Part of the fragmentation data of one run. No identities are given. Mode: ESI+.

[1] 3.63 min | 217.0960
mz: [115.071,147.113,155.100,191.133,193.070,195.098,196.022,198.169,202.065,212.084]
intensity: [64,36,43,38,48,100,38,40,40,59]

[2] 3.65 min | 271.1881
mz: [99.075,184.054,215.058,216.085,221.071,230.092,249.098,251.201,252.204,271.190]
intensity: [5,5,5,6,6,5,6,7,18,100]

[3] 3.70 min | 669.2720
mz: [227.141,287.165,337.106,353.100,489.213,549.226,609.250,610.253,667.325,669.272]
intensity: [4,3,11,14,4,5,18,6,4,100]

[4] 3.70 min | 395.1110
mz: [107.083,149.059,187.076,191.103,233.077,290.190,313.210,378.271,393.228,395.108]
intensity: [8,18,25,8,8,7,7,10,24,100]

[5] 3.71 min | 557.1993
mz: [149.093,191.070,233.076,261.109,349.188,351.218,381.192,397.219,555.263,557.197]
intensity: [8,7,13,12,8,15,8,7,10,100]

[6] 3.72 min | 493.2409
mz: [141.051,209.097,226.108,235.128,490.342,491.223,491.267,491.293,491.361,493.241]
intensity: [9,5,6,5,6,6,20,22,6,100]

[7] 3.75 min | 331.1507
mz: [149.056,151.146,165.053,166.052,173.114,277.215,295.229,311.223,329.233,331.152]
intensity: [100,9,62,11,11,26,8,7,9,62]

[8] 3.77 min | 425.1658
mz: [119.081,159.112,172.143,215.122,233.080,265.148,265.274,277.217,369.109,425.166]
intensity: [10,13,8,10,8,8,8,8,8,100]

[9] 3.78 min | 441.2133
mz: [117.087,149.057,163.072,173.078,193.085,233.077,307.115,365.162,439.134,439.260]
intensity: [21,100,30,20,34,18,15,15,87,22]

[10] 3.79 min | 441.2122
mz: [105.030,117.087,149.058,163.072,173.080,193.084,233.081,307.122,439.136,439.267]
intensity: [20,32,100,68,24,16,26,16,79,17]

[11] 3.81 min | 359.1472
mz: [107.043,140.113,163.077,225.159,245.118,279.210,279.232,326.030,357.226,359.147]
intensity: [5,5,6,7,8,5,10,6,12,100]

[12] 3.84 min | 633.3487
mz: [227.127,279.231,297.244,319.192,321.205,335.216,445.243,595.338,631.271,631.388]
intensity: [84,54,64,60,69,72,96,100,64,60]

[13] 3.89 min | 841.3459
mz: [339.198,400.230,721.301,722.310,781.329,782.326,838.506,839.327,839.484,841.348]
intensity: [5,3,12,6,18,11,3,3,4,100]

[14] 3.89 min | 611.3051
mz: [175.110,337.105,365.133,553.270,554.258,597.318,608.352,609.323,609.362,611.309]
intensity: [7,10,13,8,7,11,7,21,15,100]

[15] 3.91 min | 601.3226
mz: [117.088,175.134,227.124,233.176,365.134,366.142,413.218,583.312,598.328,599.336]
intensity: [76,74,37,32,67,30,61,54,100,37]

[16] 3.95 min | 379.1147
mz: [95.083,157.103,161.128,229.071,247.131,265.145,305.179,377.197,377.233,379.115]
intensity: [2,3,2,3,3,4,2,5,4,100]

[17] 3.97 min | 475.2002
mz: [117.088,149.022,149.057,150.062,163.073,193.085,355.165,415.183,473.294,475.206]
intensity: [10,17,80,14,66,22,13,24,11,100]

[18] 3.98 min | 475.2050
mz: [89.057,105.032,149.021,149.057,163.074,355.167,415.185,416.188,473.327,475.208]
intensity: [8,8,14,13,49,12,23,6,8,100]

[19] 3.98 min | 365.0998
mz: [153.047,162.973,180.983,195.034,211.102,217.048,238.127,255.064,311.130,365.100]
intensity: [1,1,3,2,1,1,1,1,1,100]

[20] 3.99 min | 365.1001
mz: [153.095,162.977,180.987,198.999,211.093,255.061,311.128,363.171,363.207,365.099]
intensity: [1,2,10,3,2,3,1,2,2,100]

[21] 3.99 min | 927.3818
mz: [365.206,627.283,687.299,747.327,748.316,807.343,867.363,868.359,869.365,927.384]
intensity: [2,2,2,2,1,6,16,7,2,100]

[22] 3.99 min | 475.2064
mz: [89.055,149.018,163.074,237.074,295.123,355.169,415.190,473.291,473.353,475.208]
intensity: [9,11,62,7,9,15,20,8,6,100]

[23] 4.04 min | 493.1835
mz: [149.053,159.118,167.071,233.071,252.138,490.315,491.185,491.224,491.300,493.184]
intensity: [3,5,5,3,3,5,3,12,14,100]

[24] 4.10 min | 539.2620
mz: [187.050,227.159,243.114,244.115,299.177,300.180,419.218,479.242,480.242,523.356]
intensity: [100,12,38,10,94,21,14,39,10,13]

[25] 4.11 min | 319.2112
mz: [89.019,143.067,145.084,147.026,169.118,173.080,191.087,199.133,247.157,263.236]
intensity: [100,29,85,28,26,52,23,26,27,20]

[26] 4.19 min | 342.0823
mz: [105.029,149.058,163.075,239.001,265.017,281.027,283.026,284.026,285.031,342.085]
intensity: [83,100,23,17,11,11,96,13,8,12]

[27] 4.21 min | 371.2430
mz: [125.091,127.105,149.058,171.097,189.111,245.068,324.323,338.997,369.169,371.243]
intensity: [16,11,54,15,33,13,13,17,12,100]

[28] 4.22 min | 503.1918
mz: [149.057,150.061,193.084,293.101,337.128]
intensity: [100,9,19,8,10]

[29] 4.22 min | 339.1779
mz: [337.105,339.178]
intensity: [100,12]

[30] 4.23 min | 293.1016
mz: [125.055,139.115,149.055,155.104,163.137,263.188,264.215,275.161,291.192,291.221]
intensity: [28,28,100,28,33,28,34,44,74,42]

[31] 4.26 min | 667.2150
mz: [233.078,337.105,337.233,338.108,339.253,353.101]
intensity: [4,100,4,20,6,11]

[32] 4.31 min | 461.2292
mz: [149.061,233.113,427.298,441.339,458.258,458.287,459.234,459.274,459.327,461.231]
intensity: [22,12,11,11,12,13,17,18,53,100]

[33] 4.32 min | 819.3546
mz: [265.092,401.208,505.312,519.247,699.311,759.331,760.335,815.988,816.471,819.354]
intensity: [2,5,4,3,6,15,6,3,2,100]

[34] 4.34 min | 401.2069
mz: [137.127,149.055,192.121,200.057,223.101,271.074,345.148,383.277,399.302,401.207]
intensity: [1,2,2,2,2,2,4,2,2,100]

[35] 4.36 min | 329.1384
mz: [105.029,119.046,149.057,150.063,163.074,164.076]
intensity: [5,38,77,7,100,13]

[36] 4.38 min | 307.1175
mz: [161.128,165.090,179.103,181.126,193.123,245.190,263.204,265.141,291.193,305.159]
intensity: [11,38,52,14,14,14,23,10,100,23]

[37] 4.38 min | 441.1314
mz: [133.103,197.122,278.081,353.157,391.298,405.324,421.339,423.391,439.244,441.130]
intensity: [5,6,7,7,6,6,6,6,14,100]

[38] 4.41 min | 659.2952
mz: [337.108,345.180,346.182,347.155,347.180]
intensity: [15,100,15,4,6]

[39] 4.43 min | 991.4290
mz: [429.249,571.277,631.300,632.308,751.347,871.384,931.405,932.401,987.433,991.428]
intensity: [2,2,2,2,1,3,13,5,3,100]

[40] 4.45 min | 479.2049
mz: [89.057,147.117,431.180,441.334,461.290,463.317,463.331,477.285,477.314,479.204]
intensity: [1,1,1,3,1,1,2,3,2,100]

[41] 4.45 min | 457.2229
mz: [105.030,149.057,175.145,183.113,247.132,265.143,266.146,291.158,335.190,455.316]
intensity: [28,54,13,13,100,98,17,95,10,10]

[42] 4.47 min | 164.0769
mz: [105.030,106.033,164.078]
intensity: [100,12,35]

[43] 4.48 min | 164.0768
mz: [105.030,106.033,164.076]
intensity: [100,12,33]

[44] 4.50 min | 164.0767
mz: [105.030,106.033,164.077]
intensity: [100,10,41]

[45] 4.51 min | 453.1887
mz: [95.083,145.121,255.148,331.150,415.318,435.308,436.313,437.330,451.307,453.189]
intensity: [1,1,1,1,1,1,1,1,1,100]

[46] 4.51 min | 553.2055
mz: [89.055,133.084,149.057,150.058,177.110,193.085,333.095,341.104,551.316,553.206]
intensity: [6,6,31,4,2,9,7,3,4,100]

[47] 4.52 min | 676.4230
mz: [87.040,89.055,133.082,155.098,177.111,210.116,221.136,337.106,365.137,366.140]
intensity: [11,29,41,13,26,17,18,43,100,26]

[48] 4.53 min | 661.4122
mz: [87.040,89.055,124.078,133.084,177.110,199.124,221.138,291.231,365.137,366.138]
intensity: [15,40,18,64,28,14,21,17,100,24]

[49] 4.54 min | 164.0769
mz: [105.030,106.033,164.077]
intensity: [100,10,37]

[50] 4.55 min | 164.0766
mz: [105.030,106.033,164.077]
intensity: [100,11,36]

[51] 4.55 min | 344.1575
mz: [105.030,163.074,164.077]
intensity: [17,100,13]

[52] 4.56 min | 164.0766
mz: [105.030,106.033,164.077]
intensity: [100,11,37]

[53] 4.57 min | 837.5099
mz: [89.055,133.083,177.111,221.138,247.205,291.231,834.488,835.018,835.522,837.500]
intensity: [4,9,8,4,2,4,3,11,9,100]

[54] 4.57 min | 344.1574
mz: [105.030,163.073,164.077]
intensity: [15,100,12]

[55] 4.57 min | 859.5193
mz: [89.055,133.084,177.111,291.231,826.509,827.012,856.505,857.034,857.534,859.514]
intensity: [3,6,6,4,3,3,4,12,13,100]

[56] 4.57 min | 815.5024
mz: [89.055,133.083,177.110,221.138,247.206,265.165,291.232,812.479,813.005,813.510]
intensity: [39,100,66,35,29,31,45,37,83,100]

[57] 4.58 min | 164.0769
mz: [105.030,106.033,164.077]
intensity: [100,11,38]

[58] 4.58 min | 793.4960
mz: [89.055,133.083,177.111,221.137,243.151,265.165,291.231,790.464,790.992,791.495]
intensity: [47,100,72,44,27,30,48,37,66,58]

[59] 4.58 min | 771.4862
mz: [89.055,133.083,177.110,199.124,221.138,243.151,291.232,768.451,768.976,769.479]
intensity: [54,100,94,27,56,29,43,30,47,42]

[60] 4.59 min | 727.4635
mz: [89.055,133.083,155.097,177.111,199.124,221.138,243.151,265.164,291.232,724.951]
intensity: [55,100,29,99,43,67,43,38,49,30]

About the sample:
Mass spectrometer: maXis
Run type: blank
Data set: DrugMetabolism
Keywords: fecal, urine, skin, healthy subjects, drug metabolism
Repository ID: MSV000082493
